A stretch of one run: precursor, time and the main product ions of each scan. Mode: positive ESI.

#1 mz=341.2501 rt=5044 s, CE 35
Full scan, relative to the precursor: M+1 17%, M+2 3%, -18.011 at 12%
strong (>30%): 323.2676 324.3510
medium (5-30%): 247.2839
weak (<5%): 109.1176 121.0088 135.1081 149.0832 161.1331 173.1374 175.0368 189.1464 203.1787 217.1225 231.2564 245.2874 305.3030

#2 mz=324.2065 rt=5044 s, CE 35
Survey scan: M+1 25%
strong (>30%): 268.1669
weak (<5%): 212.1893

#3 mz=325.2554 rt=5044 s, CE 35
strong (>30%): 269.2515 307.2627
medium (5-30%): 157.1198 247.2947 268.1751
weak (<5%): 109.0746 120.9497 123.0367 135.1656 143.0754 145.1069 159.0991 165.0266 169.0630 171.1622 185.1254 207.1163 211.1476 237.2868 243.2001 249.2867 265.1612 289.0600

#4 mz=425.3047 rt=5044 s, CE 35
strong (>30%): 365.2234 379.4026 407.3931
medium (5-30%): 175.0001 244.2303 253.1307 267.2304 271.0287 279.0514 285.2522 297.2006 311.2949 323.2967 331.2305 341.1852 351.1187 353.1919 367.4042 373.2555 377.3175 378.6742 381.4464 384.1014 389.2472 390.2356 395.2504 402.9124 405.3637 408.4221 416.4049
weak (<5%): 137.0437 190.0062 237.1642 291.2936 327.1792 363.2856

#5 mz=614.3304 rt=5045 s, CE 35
strong (>30%): 569.0143 595.3053 596.4554 597.4253
medium (5-30%): 211.1676 221.1212 222.9723 227.1451 265.1776 267.2158 271.3120 277.0338 283.3522 345.0134 361.3045 442.2065 508.4052 509.6030 529.3741 540.3327 541.7084 545.3810 549.9130 553.5036 557.0092 565.1379 568.1420 570.6600 571.3459 572.4112 577.0530 577.7546 579.6253 583.6624 590.2397 594.1224

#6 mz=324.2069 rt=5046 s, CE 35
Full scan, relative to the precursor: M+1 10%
strong (>30%): 268.1756
weak (<5%): 212.0831

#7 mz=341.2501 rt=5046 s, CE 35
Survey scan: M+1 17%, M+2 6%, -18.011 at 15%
strong (>30%): 323.2827 324.3030
medium (5-30%): 135.0222 247.2896
weak (<5%): 109.1170 121.0157 149.0665 161.0741 203.0814 217.1195 231.1176 245.2891 305.2574

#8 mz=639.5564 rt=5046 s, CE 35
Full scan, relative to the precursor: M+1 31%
strong (>30%): 389.4746 620.8039 621.5136
medium (5-30%): 204.8873 369.3694 371.4425 387.2319 388.3799 406.6689 551.3571 579.4070 593.3215 603.5533 611.6469 622.5364
weak (<5%): 187.1352 249.2109 311.3142 348.4155 370.4208 385.3007 407.2755 429.0275 431.5174 432.2143 442.3674 481.4503 493.5060 537.4697 553.6567 554.7580 563.1766 575.4932 581.0024 595.4786 597.3336

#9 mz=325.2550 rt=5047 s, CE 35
strong (>30%): 268.1019 269.2430 307.1811
medium (5-30%): 157.1117 171.1552 247.2106
weak (<5%): 109.0208 116.9430 121.0270 123.0323 135.0048 136.9619 145.0620 149.0544 169.0902 183.0687 185.1347 229.2426 255.1415 279.3385 283.3151

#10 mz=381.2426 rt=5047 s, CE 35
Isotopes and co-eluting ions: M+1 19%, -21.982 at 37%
strong (>30%): 363.2166

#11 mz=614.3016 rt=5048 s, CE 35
strong (>30%): 595.5475 596.3567 597.4085
medium (5-30%): 255.2989 281.3124 282.3297 287.2911 306.0383 309.0283 339.1532 365.2394 403.1826 409.3749 412.3453 439.0981 461.9543 464.9545 509.4609 523.7697 525.7501 533.4743 552.1042 553.5877 562.9091 565.4748 567.7471 568.7379 569.5608 571.4730 573.0665 577.6357 578.7977 591.2972 591.9532 593.2189 604.5565

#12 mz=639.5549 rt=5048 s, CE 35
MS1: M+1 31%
strong (>30%): 389.4024 621.5076
medium (5-30%): 219.1120 313.3618 371.3445 387.3410 388.7618 398.4782 407.2323 429.7278 467.4438 550.9781 576.1489 593.5696 597.9797 603.4857 608.6988 611.5308 615.7455 620.7856 622.5427 631.5711
weak (<5%): 233.0150 266.9957 314.8528 378.2047 384.7463 421.4962 435.2831 533.0239 557.3484 579.5914 580.8775 587.2233 594.2352 595.2385

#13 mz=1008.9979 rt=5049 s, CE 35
strong (>30%): 572.1450 694.5003 735.0804 821.3055 827.6052 839.9862 873.3807 909.1971 921.4779 936.3601 948.4323 962.5215 964.0383 967.1044 972.6052 985.3406 991.8125
medium (5-30%): 351.2979 463.5070 467.4114 579.7902 613.2203 727.7334 754.2343 776.2069 796.3896 819.5319 834.3418 837.7655 876.2247 896.0452 944.1979 953.0317 965.2205 989.2262 991.1642

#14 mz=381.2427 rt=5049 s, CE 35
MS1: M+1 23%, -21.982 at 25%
strong (>30%): 363.2820
medium (5-30%): 362.3422
weak (<5%): 371.3630

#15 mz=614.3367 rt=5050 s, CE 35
strong (>30%): 595.4415 596.3639
medium (5-30%): 225.2496 235.0456 253.3209 276.9499 330.2830 342.8256 355.3882 390.3126 419.7472 434.4852 444.3120 449.2905 487.2485 493.2332 509.3670 515.2224 525.6708 535.5906 541.3879 551.5446 554.4451 555.4576 558.5020 567.6635 568.5269 578.3468 581.9376 587.1368 597.3477 604.7280
weak (<5%): 293.2478 367.3146 389.1926 579.1481

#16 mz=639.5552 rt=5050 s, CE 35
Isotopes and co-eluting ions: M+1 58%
strong (>30%): 389.4188 620.8896 621.6259 622.2478
medium (5-30%): 204.8565 284.0654 290.2127 312.8434 353.1821 369.3805 371.3326 387.2884 404.7359 406.4478 407.0632 419.2208 425.3890 435.7178 493.2142 513.4534 560.9459 570.2172 579.5643 594.1378 596.5456 598.5705 603.4679 611.5706 616.3284
weak (<5%): 310.2921 323.0137 337.3007 345.2390 439.2307 462.8333 549.4767

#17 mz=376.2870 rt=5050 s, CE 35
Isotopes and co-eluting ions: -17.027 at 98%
strong (>30%): 313.1317 316.0999 327.3809 341.1892 357.3947 358.1609 359.1054 366.8640 367.9522
medium (5-30%): 138.1348 171.0609 183.1200 185.2040 186.9615 212.2304 215.0807 222.1409 223.0378 241.1522 250.7486 259.1014 263.2081 268.1404 288.2789 296.0246 309.1247 320.2223 331.1484 332.3430 335.2589 339.9086 348.4204 349.3954 353.8711 355.4008 356.1292

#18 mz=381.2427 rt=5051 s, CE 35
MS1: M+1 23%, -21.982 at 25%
strong (>30%): 363.2926 364.3470

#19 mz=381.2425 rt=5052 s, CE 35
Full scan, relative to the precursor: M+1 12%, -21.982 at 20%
strong (>30%): 363.3137
medium (5-30%): 362.4174

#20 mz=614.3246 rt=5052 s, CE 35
strong (>30%): 553.6834 567.8743 595.7628 596.6072 597.5072
medium (5-30%): 218.9797 287.3553 292.1322 381.0481 392.3373 397.0878 399.3597 423.8199 425.3139 434.3984 440.9595 447.5177 457.7925 459.5596 461.9455 465.3536 491.2875 493.2523 498.3691 509.1462 534.8610 543.5873 563.2642 568.7382 569.7623 570.7332 572.8986 576.8752 578.3913 592.3229 604.7635

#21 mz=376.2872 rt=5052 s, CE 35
strong (>30%): 335.0338 358.2044 359.3442
medium (5-30%): 141.1730 160.0233 169.1189 181.1247 183.0448 191.9004 194.9995 196.0916 236.0688 260.1554 265.8268 271.1960 279.0950 313.2585 317.1692 318.2556 327.0573 327.6597 329.3151 337.8701 340.1840 341.2470 345.7441 348.1662 356.1895 363.8464 367.0156
weak (<5%): 121.0104 173.2186 222.9671 252.3194 283.1617 372.7078

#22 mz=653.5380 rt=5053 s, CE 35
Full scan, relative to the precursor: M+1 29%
strong (>30%): 635.5947
medium (5-30%): 323.2542 401.3992 634.7455 636.2209
weak (<5%): 328.0547 403.3885 407.2160 465.4045 578.8737 599.7503 607.3193 612.6192 624.0467

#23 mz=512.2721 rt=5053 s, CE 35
strong (>30%): 451.7031 468.1414 470.3597 471.5479 477.0217 493.5629 494.5982
medium (5-30%): 157.1878 219.1676 233.0890 254.1601 267.1100 270.2229 274.9642 324.3228 341.9660 365.2308 367.0748 370.3002 389.2086 393.3100 395.2487 408.4172 421.4743 427.4974 447.7549 448.4444 449.3102 456.1152 458.2266 478.2507 491.3216 495.5103 496.4016 500.7593 504.4694

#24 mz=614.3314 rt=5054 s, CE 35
strong (>30%): 595.5583 596.5453 597.3836
medium (5-30%): 191.0619 198.2107 199.1543 215.0290 323.0240 331.4110 335.2945 385.3864 393.1212 415.2209 425.4012 444.2377 467.4957 509.2964 516.9116 521.9559 532.3972 539.0548 545.6955 553.7741 555.4183 565.5814 567.4289 570.6599 576.6932 577.7258 578.3997 581.9370 583.4399 585.5001 590.4496 591.8276 604.3256

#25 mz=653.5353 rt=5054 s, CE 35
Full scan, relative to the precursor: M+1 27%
strong (>30%): 635.5435
weak (<5%): 265.3284 323.3403 331.1671 389.3582 401.2991 425.1995 447.2405 636.7714

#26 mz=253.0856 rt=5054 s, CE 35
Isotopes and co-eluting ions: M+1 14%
strong (>30%): 151.0444 235.0315
medium (5-30%): 122.9405 129.0627 141.0342 152.0178 169.1399 175.0225 192.8452 195.1786 197.0798 211.0826 211.9749 217.2106 225.1538 238.1665
weak (<5%): 81.1127 107.0301 108.8903 119.1003 135.0386 137.0382 155.0006 156.8968 164.8412 167.1663 170.9387 177.1448 179.0728 209.1248 210.0802 223.1093 224.1343 232.1353 236.0930 239.2647

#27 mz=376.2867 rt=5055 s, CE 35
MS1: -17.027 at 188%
strong (>30%): 327.1486 334.8662 341.3031 356.2690 357.4164 359.2853 360.1855
medium (5-30%): 123.0606 143.9769 161.0562 174.9034 190.2029 201.9282 206.9914 229.1354 247.0624 257.1288 259.2048 263.2629 266.2116 278.2505 290.9990 298.7901 307.1331 313.3555 317.1687 330.2770 331.3753 333.2876 338.1844 340.6920 343.9761 353.1873 354.4325 355.1564 367.2777

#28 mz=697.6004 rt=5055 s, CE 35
strong (>30%): 679.3856
medium (5-30%): 255.2636 305.3527 310.1609 313.3361 369.1328 372.0098 429.5035 455.3817 466.5374 482.5428 524.9015 535.4875 551.2120 573.6334 601.3876 613.8121 625.4621 635.7545 637.7094 659.9178 663.1272 665.6569 666.6394 674.0427 680.4105 682.0270
weak (<5%): 266.9728 270.1879 370.8335 379.1139 548.7618 549.8051 567.2730 617.6826 641.4382

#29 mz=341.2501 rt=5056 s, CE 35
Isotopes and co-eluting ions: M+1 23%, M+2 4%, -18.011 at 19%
strong (>30%): 323.2813
medium (5-30%): 135.0443 247.2140
weak (<5%): 121.0758 149.0378 203.1353 217.1820 231.1696 245.2398 299.3136 305.3665

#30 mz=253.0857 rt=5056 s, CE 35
strong (>30%): 151.0582
medium (5-30%): 126.0987 128.9548 177.0623 179.1912 193.2060 195.0873 197.1580 207.0954 211.2236 212.1947 217.1228 225.2351 232.0121 238.1100
weak (<5%): 94.9234 98.9015 105.0667 111.1233 119.0872 123.1301 124.0350 130.0648 147.0469 152.0077 152.9395 155.0722 160.9829 165.1235 167.1194 169.1295 174.9851 183.2114 185.0444 210.1694 238.9897

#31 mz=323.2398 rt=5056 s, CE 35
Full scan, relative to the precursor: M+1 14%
strong (>30%): 183.0681 247.3097 305.2643
medium (5-30%): 104.9780 107.0592 118.9820 121.0231 123.0269 131.0175 133.1568 135.0681 143.0046 147.1310 149.1271 155.0193 157.0365 163.1758 169.0865 171.0065 173.2145 181.1064 185.1699 197.1281 199.0834 209.1948 211.1688 221.0917 223.2314 227.1617 253.1335 265.3112 267.2430 277.2413 281.3349 287.2954 295.2828

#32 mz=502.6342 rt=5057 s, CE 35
strong (>30%): 456.3491 484.4959 485.3285
medium (5-30%): 169.1336 203.1851 245.9216 253.0343 357.2726 367.3659 391.4295 414.1964 421.1126 426.7071 430.2400 435.2216 439.3675 442.9336 453.3987 457.5110 461.4291 462.7220 465.2888 466.3532 467.3981 471.3901 478.4867 482.4632 485.9389
weak (<5%): 213.0850 348.9634 349.9307 357.8839 364.8181 445.5461 451.5291 458.1526

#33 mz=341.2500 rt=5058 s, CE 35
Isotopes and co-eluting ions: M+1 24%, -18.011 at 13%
strong (>30%): 323.2542
medium (5-30%): 135.1649 247.2504
weak (<5%): 121.0864 149.1389 203.1865 217.1755 231.1972 245.2525 299.2338 305.3437

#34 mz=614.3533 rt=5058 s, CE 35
strong (>30%): 595.6314 596.3806
medium (5-30%): 177.0439 210.2428 265.0929 287.0464 310.9795 328.0247 329.3834 330.1220 333.2564 346.8599 384.3173 385.4254 406.4576 409.2524 454.3058 504.4756 511.3112 525.3206 527.3806 553.1516 555.4953 567.5270 568.5618 569.7753 573.2919 576.4100 577.9768 578.6274 586.5408 590.4837 593.0392 594.0255 597.3643 602.3816

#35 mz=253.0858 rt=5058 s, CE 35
strong (>30%): 151.0054 235.2114
medium (5-30%): 123.0032 129.0011 165.0455 167.0380 169.0814 177.0219 195.1365 197.2145 211.1221 217.0636 224.2358 225.2322 238.1326
weak (<5%): 80.9010 104.9236 106.9375 109.1198 110.9174 119.0087 121.0336 132.9868 152.1230 155.1724 166.0695 171.1652 174.9874 183.1483 193.1163 199.1284 209.1444 211.8428 229.9520 233.9303 239.1506

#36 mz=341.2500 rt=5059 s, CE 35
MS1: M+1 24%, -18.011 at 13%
strong (>30%): 324.2813 325.2870
medium (5-30%): 307.3439
weak (<5%): 108.9927 120.9569 248.3125

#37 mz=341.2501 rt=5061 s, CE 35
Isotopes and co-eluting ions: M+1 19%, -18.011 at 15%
strong (>30%): 323.2627
medium (5-30%): 121.1073 247.1755
weak (<5%): 109.0854 135.1180 149.1365 161.1023 163.1740 203.1611 217.1706 231.1809 245.2457 299.2630 305.2610

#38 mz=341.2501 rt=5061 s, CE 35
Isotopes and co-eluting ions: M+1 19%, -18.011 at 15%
strong (>30%): 324.3177 325.2971
medium (5-30%): 307.3564
weak (<5%): 135.0535 247.3115

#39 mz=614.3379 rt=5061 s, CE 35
strong (>30%): 567.4555 568.7906 578.5010 595.5668 596.3495 597.4512
medium (5-30%): 182.8660 279.0012 307.2450 335.4105 345.9049 385.3601 411.2570 421.4493 440.1356 441.5090 459.4786 464.1454 467.1699 498.7195 509.5230 510.9083 538.1066 539.3397 540.6707 547.1433 555.7003 560.7337 564.9629 569.9386 572.9368 575.6622 577.4675 587.5307 592.0356 598.3218

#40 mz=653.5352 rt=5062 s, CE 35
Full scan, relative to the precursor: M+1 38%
strong (>30%): 635.6016
medium (5-30%): 617.8701 634.8192
weak (<5%): 238.8210 323.2747 385.4050 386.6533 403.2957 455.3551 593.7153 636.4225

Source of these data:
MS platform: LTQ-FT (Thermo Fisher Scientific)
This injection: blank or medium control
Study: LC-MS analysis of parsley
